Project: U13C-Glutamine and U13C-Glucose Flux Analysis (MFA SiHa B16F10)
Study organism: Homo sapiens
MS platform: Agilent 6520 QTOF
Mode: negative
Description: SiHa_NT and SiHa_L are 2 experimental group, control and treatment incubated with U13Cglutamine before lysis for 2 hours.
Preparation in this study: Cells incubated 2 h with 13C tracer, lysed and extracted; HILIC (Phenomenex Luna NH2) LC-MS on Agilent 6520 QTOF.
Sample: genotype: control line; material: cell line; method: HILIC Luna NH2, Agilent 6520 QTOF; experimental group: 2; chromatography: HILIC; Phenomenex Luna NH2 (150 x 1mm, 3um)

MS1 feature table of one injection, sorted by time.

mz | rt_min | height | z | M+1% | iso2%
176.927 | 23.40 | 2.8e3 | - | - | -
438.882 | 23.40 | 1.3e3 | - | - | -
276.928 | 23.40 | 1.2e3 | - | - | -
260.919 | 23.41 | 2.3e3 | - | - | -
561.818 | 23.41 | 1.1e3 | - | - | -
624.820 | 23.41 | 1.0e3 | - | - | -
516.817 | 23.46 | 1.3e3 | - | - | -
742.755 | 23.46 | 1.2e3 | 1 | 51 | -
350.861 | 23.48 | 2.6e3 | - | - | -
208.071 | 23.48 | 1.2e3 | - | - | -
442.870 | 23.50 | 2.7e3 | - | - | -
595.795 | 23.50 | 2.0e3 | - | - | -
593.780 | 23.50 | 1.1e3 | - | - | -
312.986 | 23.51 | 1.4e3 | - | - | -
175.956 | 23.51 | 1.2e3 | - | - | -
598.821 | 23.51 | 1.1e3 | - | - | -
348.860 | 23.53 | 1.0e3 | - | - | -
314.920 | 23.55 | 1.3e3 | - | - | -
400.861 | 23.56 | 1.6e3 | - | - | -
286.912 | 23.56 | 1.6e3 | - | - | -
141.017 | 23.56 | 1.6e3 | - | - | -
691.973 | 23.56 | 1.4e3 | - | - | -
762.763 | 23.56 | 1.1e3 | - | - | -
880.023 | 23.58 | 2.8e3 | - | - | -
983.001 | 23.58 | 2.5e3 | - | - | -
1030.011 | 23.58 | 1.4e3 | - | - | -
177.035 | 23.58 | 1.3e3 | - | - | -
622.822 | 23.61 | 2.3e3 | - | - | -
332.884 | 23.61 | 1.4e3 | - | - | -
309.085 | 23.61 | 1.3e3 | - | - | -
176.895 | 23.63 | 2.8e3 | - | - | -
233.043 | 23.63 | 1.7e3 | - | - | -
604.811 | 23.66 | 1.1e3 | - | - | -
260.921 | 23.68 | 2.3e3 | - | - | -
254.954 | 23.68 | 1.9e3 | - | - | -
516.816 | 23.68 | 1.5e3 | - | - | -
356.997 | 23.68 | 1.1e3 | - | - | -
538.806 | 23.70 | 1.1e3 | - | - | -
682.790 | 23.71 | 2.8e3 | - | - | -
699.795 | 23.71 | 1.4e3 | - | - | -
551.817 | 23.71 | 1.4e3 | - | - | -
537.810 | 23.71 | 1.4e3 | - | - | -
491.802 | 23.71 | 1.2e3 | - | - | -
276.879 | 23.73 | 1.6e3 | - | - | -
452.825 | 23.75 | 1.0e3 | - | - | -
285.097 | 23.78 | 1.2e3 | - | - | -
701.799 | 23.80 | 1.1e3 | - | - | -
196.994 | 23.80 | 1.0e3 | - | - | -
362.896 | 23.80 | 1.0e3 | - | - | -
259.921 | 23.81 | 3.4e3 | - | - | -
177.037 | 23.81 | 1.4e3 | - | - | -
270.931 | 23.83 | 1.3e3 | - | - | -
176.976 | 23.85 | 1.3e3 | - | - | -
422.859 | 23.85 | 1.1e3 | - | - | -
864.738 | 23.85 | 1.0e3 | - | - | -
195.908 | 23.86 | 2.8e3 | - | - | -
502.837 | 23.86 | 2.2e3 | - | - | -
551.810 | 23.86 | 1.2e3 | - | - | -
176.927 | 23.88 | 3.0e3 | - | - | -
198.955 | 23.88 | 1.2e3 | - | - | -
275.105 | 23.88 | 1.1e3 | - | - | -
760.767 | 23.90 | 2.4e3 | - | - | -
319.889 | 23.90 | 1.4e3 | - | - | -
598.820 | 23.90 | 1.2e3 | - | - | -
254.958 | 23.91 | 2.1e3 | - | - | -
285.094 | 23.91 | 1.1e3 | - | - | -
332.884 | 23.93 | 1.5e3 | - | - | -
597.817 | 23.93 | 1.4e3 | - | - | -
276.925 | 23.93 | 1.3e3 | - | - | -
350.908 | 23.95 | 1.0e3 | - | - | -
623.821 | 23.96 | 1.3e3 | - | - | -
212.914 | 23.96 | 1.2e3 | - | - | -
838.742 | 23.96 | 1.1e3 | - | - | -
674.792 | 23.96 | 1.1e3 | - | - | -
734.764 | 23.98 | 1.9e3 | - | - | -
381.903 | 23.98 | 1.2e3 | - | - | -
538.800 | 23.98 | 1.1e3 | - | - | -
501.839 | 24.00 | 2.9e3 | - | - | -
683.789 | 24.00 | 1.5e3 | - | - | -
330.902 | 24.01 | 1.3e3 | - | - | -
551.809 | 24.01 | 1.1e3 | - | - | -
176.980 | 24.03 | 2.0e3 | - | - | -
192.071 | 24.03 | 1.2e3 | - | - | -
196.991 | 24.03 | 1.1e3 | - | - | -
255.233 | 24.03 | 1.0e3 | - | - | -
120.038 | 24.05 | 1.4e3 | - | - | -
374.854 | 24.06 | 2.2e3 | - | - | -
307.079 | 24.06 | 1.2e3 | - | - | -
499.842 | 24.08 | 3.4e3 | - | - | -
330.847 | 24.08 | 1.1e3 | - | - | -
168.965 | 24.08 | 1.1e3 | - | - | -
233.044 | 24.10 | 1.8e3 | - | - | -
538.804 | 24.10 | 1.2e3 | - | - | -
212.918 | 24.10 | 1.1e3 | - | - | -
285.097 | 24.10 | 1.0e3 | - | - | -
332.881 | 24.11 | 1.6e3 | - | - | -
381.907 | 24.11 | 1.1e3 | - | - | -
491.807 | 24.11 | 1.0e3 | - | - | -
176.975 | 24.13 | 1.7e3 | - | - | -
177.040 | 24.13 | 1.2e3 | - | - | -
